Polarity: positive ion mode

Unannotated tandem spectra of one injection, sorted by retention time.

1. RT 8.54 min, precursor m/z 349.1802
89.0561 (64), 98.9827 (66), 175.0734 (45), 221.1160 (45), 291.1922 (58), 291.3021 (45), 333.1377 (50), 347.0737 (106), 349.1818 (999)

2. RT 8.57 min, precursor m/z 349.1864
116.9986 (64), 256.8600 (44), 349.1836 (999)

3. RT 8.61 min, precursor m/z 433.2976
107.0860 (87), 190.8990 (103), 194.9959 (165), 196.9760 (137), 197.0119 (112), 213.0025 (159), 230.0039 (128), 247.0169 (131), 431.2097 (95), 433.2985 (999)

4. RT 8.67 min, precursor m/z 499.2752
121.0176 (89), 157.0097 (89), 224.1202 (122), 229.1182 (125), 237.0415 (98), 282.8225 (113), 284.8222 (113), 301.1438 (101), 476.3984 (116), 499.2794 (999)

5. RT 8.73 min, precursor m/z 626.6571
190.9028 (65), 212.9128 (48), 245.9357 (129), 246.9174 (44), 457.9871 (44), 478.9955 (57), 541.0067 (113), 623.0311 (999), 624.0323 (334), 625.0189 (55)

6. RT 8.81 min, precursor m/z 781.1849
203.0556 (93), 297.0846 (113), 299.0622 (133), 300.0624 (109), 359.8215 (82), 372.1049 (98), 373.1089 (100), 445.1234 (138), 447.1162 (91), 781.1803 (999)

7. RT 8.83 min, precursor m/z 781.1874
223.0613 (47), 299.0573 (88), 356.0747 (50), 357.0706 (50), 371.1003 (108), 372.0997 (66), 373.0970 (106), 446.1147 (76), 505.0930 (44), 781.1895 (999)

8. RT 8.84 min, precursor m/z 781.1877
223.0637 (62), 225.0411 (40), 299.0613 (59), 300.0630 (49), 357.0635 (44), 371.1037 (92), 372.1017 (83), 373.1011 (108), 447.1204 (46), 781.1872 (999)

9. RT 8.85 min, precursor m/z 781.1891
287.0027 (27), 299.0641 (54), 355.0710 (53), 356.0717 (34), 371.1032 (96), 372.1032 (52), 373.0983 (47), 429.0911 (26), 446.1214 (38), 781.1879 (999)

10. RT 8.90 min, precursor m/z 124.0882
83.0605 (44), 107.0581 (8), 124.0866 (999)

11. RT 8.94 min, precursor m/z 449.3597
85.1075 (67), 178.0822 (88), 182.9677 (64), 284.8025 (67), 296.1146 (82), 302.8144 (85), 361.0256 (67), 431.0843 (91), 447.3435 (669), 449.3629 (999)

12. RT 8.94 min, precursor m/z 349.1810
183.0695 (56), 222.9274 (56), 225.1479 (80), 347.1616 (53), 349.1849 (999)

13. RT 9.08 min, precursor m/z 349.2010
184.8833 (216), 282.1327 (297), 290.0238 (378), 307.0823 (283), 331.1682 (270), 347.1176 (230), 347.1760 (999)

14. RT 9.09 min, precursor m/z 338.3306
83.0849 (441), 198.1908 (389), 219.8698 (350), 220.9944 (415), 226.2172 (376), 270.1064 (493), 277.8659 (376), 314.7426 (337), 321.3139 (675), 336.1188 (999)

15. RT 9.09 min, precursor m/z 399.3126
117.9674 (90), 187.1252 (104), 203.0570 (81), 223.2068 (72), 232.9210 (69), 248.9197 (110), 368.0027 (84), 394.9562 (66), 397.2936 (193), 399.3112 (999)

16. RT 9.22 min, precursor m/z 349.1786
109.1059 (397), 111.1204 (258), 144.0846 (258), 177.0869 (312), 203.0396 (290), 233.0166 (269), 249.1237 (226), 251.1250 (226), 347.1831 (999), 347.3308 (365)

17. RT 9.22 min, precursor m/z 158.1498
94.9437 (617), 114.0885 (823), 116.0699 (999), 117.9576 (675), 133.9771 (705), 133.9936 (646), 144.0789 (646)

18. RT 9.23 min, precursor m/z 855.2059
190.9092 (169), 223.1064 (106), 299.0638 (175), 300.0702 (165), 356.0716 (228), 371.1094 (134), 372.1007 (150), 446.1142 (109), 852.2640 (134), 855.2067 (999)

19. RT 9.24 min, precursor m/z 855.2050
226.0455 (103), 299.0624 (163), 355.0744 (222), 356.0763 (155), 357.0663 (160), 371.1050 (234), 372.1000 (118), 446.1165 (127), 447.1068 (91), 855.2040 (999)

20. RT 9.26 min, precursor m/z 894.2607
149.0430 (241), 223.0629 (190), 281.0554 (190), 299.0591 (470), 355.0690 (999), 356.0721 (563), 357.0599 (223), 359.0252 (277), 371.1001 (217), 503.1037 (256)

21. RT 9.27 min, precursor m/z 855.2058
223.0622 (69), 225.0471 (57), 299.0611 (77), 355.0717 (95), 356.0741 (86), 371.1010 (127), 372.0993 (121), 373.0989 (72), 445.1234 (58), 855.2081 (999)

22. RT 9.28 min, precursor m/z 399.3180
172.0665 (653), 190.9021 (999), 208.9615 (480), 246.9212 (423), 270.0160 (461), 291.9268 (500), 373.9787 (423), 380.3118 (404), 397.2941 (653), 397.3496 (461)

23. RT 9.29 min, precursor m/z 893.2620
149.0441 (205), 173.0844 (214), 224.0623 (165), 225.0473 (347), 239.0856 (156), 285.0111 (378), 355.0694 (999), 358.0680 (159), 359.0291 (283), 371.1005 (497)

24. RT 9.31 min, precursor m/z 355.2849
115.9533 (50), 250.1841 (68), 270.9737 (80), 286.0156 (110), 302.0891 (77), 311.1222 (50), 355.2814 (999)

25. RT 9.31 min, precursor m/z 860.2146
856.2072 (411), 857.2062 (999), 858.2081 (379), 860.2057 (62)

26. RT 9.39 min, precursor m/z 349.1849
109.0405 (45), 181.8747 (38), 181.9450 (66), 198.0780 (66), 217.0431 (34), 235.0570 (36), 282.2783 (67), 347.1687 (74), 347.3059 (64), 349.1836 (999)

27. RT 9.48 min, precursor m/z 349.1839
147.9990 (27), 216.0089 (30), 229.1302 (25), 252.1299 (37), 270.1147 (24), 321.1979 (35), 347.1156 (34), 347.1883 (26), 347.2210 (25), 349.1847 (999)

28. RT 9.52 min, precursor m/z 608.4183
132.9882 (93), 293.0272 (96), 318.1033 (93), 327.3364 (80), 349.1541 (93), 441.8571 (93), 451.4377 (96), 482.1927 (80), 567.4409 (110), 608.4230 (999)

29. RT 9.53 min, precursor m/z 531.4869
81.0746 (85), 246.0743 (62), 250.0475 (60), 301.8033 (46), 347.1579 (46), 471.4360 (48), 499.4170 (62), 528.4579 (64), 529.4598 (64), 531.4890 (999)

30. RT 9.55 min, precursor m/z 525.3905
188.9177 (54), 190.9013 (433), 191.9015 (80), 208.9091 (99), 221.9969 (51), 358.8602 (49), 522.5962 (111), 523.3466 (76), 523.4211 (54), 525.3943 (999)

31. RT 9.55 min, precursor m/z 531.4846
80.9475 (117), 191.8961 (76), 205.1405 (96), 209.9088 (88), 277.1082 (111), 284.2448 (96), 314.8114 (76), 327.0824 (79), 363.7926 (91), 531.4841 (999)

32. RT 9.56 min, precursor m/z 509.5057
226.2121 (126), 253.2668 (180), 254.2483 (474), 255.2489 (119), 281.3048 (141), 282.2807 (570), 299.3040 (110), 310.3074 (110), 327.3409 (119), 509.5037 (999)

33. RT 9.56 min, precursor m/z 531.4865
184.8829 (71), 200.8574 (47), 239.1238 (54), 285.8223 (69), 324.8324 (47), 334.8113 (59), 337.8047 (57), 361.0087 (57), 367.1432 (59), 531.4855 (999)

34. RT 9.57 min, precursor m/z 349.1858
146.1111 (31), 159.0116 (27), 212.9865 (40), 265.0724 (40), 291.1239 (33), 301.1872 (28), 307.6897 (45), 347.1621 (89), 347.1980 (55), 349.1845 (999)

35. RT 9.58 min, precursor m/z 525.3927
123.0457 (97), 190.9015 (800), 191.9010 (102), 192.9004 (122), 208.8937 (116), 208.9146 (170), 256.9794 (77), 268.8226 (71), 393.1736 (77), 525.3979 (999)

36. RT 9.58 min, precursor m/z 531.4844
197.0758 (66), 279.1182 (55), 285.8109 (52), 303.1302 (96), 336.8029 (52), 365.0241 (52), 365.1220 (55), 414.9762 (63), 499.2998 (68), 531.4794 (999)

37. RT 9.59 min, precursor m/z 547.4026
113.1337 (95), 137.0226 (47), 193.0141 (489), 211.0255 (69), 305.1387 (999), 306.1419 (280), 323.1482 (297), 324.1372 (51), 545.3459 (46), 545.3930 (44)

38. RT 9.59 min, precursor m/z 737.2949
184.8900 (48), 191.9201 (63), 261.1302 (46), 343.9977 (58), 457.2591 (157), 569.3789 (999), 570.3809 (431), 571.3831 (97), 673.3328 (63), 735.0989 (59)

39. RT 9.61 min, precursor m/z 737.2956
569.3829 (999), 570.3818 (316), 571.3892 (136), 681.6119 (41)

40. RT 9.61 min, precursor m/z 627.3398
80.9463 (255), 333.9642 (175), 477.9969 (101), 478.9594 (98), 542.0209 (98), 569.3868 (495), 570.3868 (129), 581.8754 (108), 624.0386 (999), 625.0344 (224)

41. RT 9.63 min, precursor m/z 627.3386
80.9469 (301), 246.9306 (116), 247.9317 (280), 291.2101 (146), 560.0315 (206), 569.3814 (373), 570.3965 (182), 623.0175 (134), 624.0364 (999), 625.0257 (218)

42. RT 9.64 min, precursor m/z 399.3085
133.9824 (113), 205.1202 (57), 228.9659 (65), 247.9435 (65), 270.1094 (62), 352.9029 (69), 393.9785 (77), 397.2985 (77), 397.4414 (60), 399.3111 (999)

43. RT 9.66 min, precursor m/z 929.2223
223.0739 (247), 285.0130 (190), 299.0591 (162), 355.0736 (216), 356.0687 (317), 371.1005 (280), 372.1046 (262), 429.0927 (142), 430.0876 (118), 929.2252 (999)

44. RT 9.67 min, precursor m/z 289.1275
125.0644 (50), 214.8752 (45), 246.2366 (60), 248.8535 (60), 252.9736 (68), 259.9021 (73), 273.1183 (48), 282.8602 (50), 283.8999 (103), 289.1256 (999)

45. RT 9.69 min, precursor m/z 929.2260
299.0647 (266), 355.0711 (154), 356.0730 (243), 359.0313 (115), 371.1005 (275), 372.1012 (209), 445.1203 (125), 447.1153 (142), 926.2704 (132), 929.2269 (999)

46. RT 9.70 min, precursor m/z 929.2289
355.0683 (188), 356.0684 (80), 359.0329 (80), 360.0280 (92), 371.1014 (144), 373.0943 (85), 429.0852 (99), 445.1230 (112), 446.1229 (97), 929.2263 (999)

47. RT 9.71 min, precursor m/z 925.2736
225.0453 (536), 285.0079 (508), 297.0809 (331), 299.0617 (753), 355.0718 (999), 359.0288 (772), 371.1039 (859), 429.0949 (425), 430.0924 (269), 445.1209 (416)

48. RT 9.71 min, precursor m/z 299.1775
90.9741 (624), 119.0854 (999), 148.0790 (593), 151.0990 (687), 213.1266 (656), 253.1736 (718), 254.1805 (656), 284.0618 (812), 297.1053 (656), 297.2401 (718)

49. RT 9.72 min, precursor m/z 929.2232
225.0441 (91), 299.0674 (115), 355.0704 (170), 357.0670 (102), 371.1024 (193), 372.1083 (184), 373.1032 (105), 431.0873 (91), 446.1205 (114), 929.2259 (999)

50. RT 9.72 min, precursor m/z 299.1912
115.0777 (999), 198.1026 (487), 228.1477 (564), 251.1516 (461), 253.1733 (768), 283.1718 (538), 284.1837 (615)

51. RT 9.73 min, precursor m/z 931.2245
299.0727 (48), 355.0689 (41), 373.1006 (50), 445.1248 (41), 446.1192 (64), 447.1119 (45), 448.1254 (46), 929.2242 (999), 931.2229 (878)

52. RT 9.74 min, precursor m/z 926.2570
285.0124 (381), 299.0608 (673), 355.0703 (888), 356.0721 (400), 359.0298 (626), 371.1005 (999), 372.0933 (272), 429.0876 (294), 445.1180 (487), 446.1182 (361)

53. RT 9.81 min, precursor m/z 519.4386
107.9689 (68), 117.9587 (71), 190.8999 (101), 293.1438 (98), 398.7892 (73), 464.0422 (71), 517.2310 (82), 517.3777 (112), 517.4191 (245), 519.4379 (999)

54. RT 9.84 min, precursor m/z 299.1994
90.9680 (435), 172.9763 (589), 173.0461 (435), 231.0873 (538), 243.1395 (538), 245.0883 (820), 252.8749 (640), 253.1749 (999), 293.9979 (487), 297.2524 (768)

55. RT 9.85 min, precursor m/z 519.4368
150.1005 (84), 171.0677 (69), 176.0924 (69), 190.9025 (322), 208.9150 (135), 287.0073 (71), 351.1664 (60), 517.3716 (86), 517.4099 (105), 519.4400 (999)

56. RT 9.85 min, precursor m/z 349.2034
191.0712 (238), 203.0498 (182), 205.0413 (295), 210.9549 (261), 232.0946 (375), 253.9170 (193), 275.0045 (182), 307.1763 (238), 347.1843 (999), 347.2496 (420)

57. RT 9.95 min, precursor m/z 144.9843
121.9660 (999), 122.9668 (133), 144.9819 (416)

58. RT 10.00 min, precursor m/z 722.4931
327.0741 (55), 439.2049 (80), 495.2649 (89), 551.3293 (98), 607.3887 (87), 663.4580 (168), 664.4619 (104), 685.4365 (999), 686.4368 (342)

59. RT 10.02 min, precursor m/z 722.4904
439.2028 (86), 495.2685 (92), 551.3309 (115), 552.3262 (42), 607.3906 (77), 608.3991 (44), 663.4584 (156), 664.4536 (94), 685.4365 (999), 686.4402 (215)

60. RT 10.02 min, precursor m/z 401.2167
262.0439 (191), 278.0821 (270), 352.6800 (999), 353.1840 (218), 353.6835 (290), 354.1821 (280), 354.6779 (178), 378.0054 (214), 390.7048 (162), 399.3039 (689)
